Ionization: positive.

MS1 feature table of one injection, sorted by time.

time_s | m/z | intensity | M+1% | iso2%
697 | 153.952 | 3.1e1 | - | -
700 | 143.959 | 3.2e1 | - | -
702 | 528.400 | 6.3e1 | - | -
705 | 440.349 | 7.3e1 | - | -
705 | 141.959 | 5.6e1 | - | -
705 | 184.985 | 3.8e1 | - | -
705 | 410.339 | 3.3e1 | - | -
706 | 498.396 | 4.3e1 | - | -
707 | 154.984 | 3.4e1 | - | -
707 | 529.407 | 3.3e1 | - | -
710 | 616.455 | 4.8e1 | 28 | -
711 | 528.406 | 9.3e1 | - | -
711 | 335.275 | 7.6e1 | - | -
712 | 130.008 | 5.4e1 | - | -
712 | 154.986 | 3.2e1 | - | -
712 | 410.343 | 4.9e1 | - | -
712 | 128.950 | 3.4e1 | - | -
713 | 396.327 | 5.0e1 | - | -
713 | 366.316 | 4.8e1 | - | -
714 | 153.950 | 3.7e1 | - | -
715 | 186.955 | 5.6e1 | - | -
717 | 485.384 | 3.6e1 | - | -
717 | 529.412 | 3.2e1 | - | -
719 | 440.352 | 1.0e2 | 29 | -
719 | 572.430 | 7.3e1 | - | -
720 | 454.367 | 5.8e1 | - | -
720 | 151.948 | 4.2e1 | - | -
720 | 445.308 | 3.4e1 | 26 | -
720 | 616.460 | 4.5e1 | - | -
720 | 423.327 | 3.6e1 | - | -
721 | 401.280 | 3.6e1 | - | -
722 | 291.249 | 4.1e1 | - | -
722 | 528.401 | 9.7e1 | - | -
722 | 379.300 | 5.9e1 | - | -
724 | 366.313 | 5.7e1 | 20 | -
725 | 528.409 | 9.2e1 | - | -
725 | 572.424 | 7.1e1 | - | -
726 | 423.323 | 4.2e1 | - | -
727 | 410.343 | 5.9e1 | - | -
727 | 542.414 | 4.8e1 | - | -
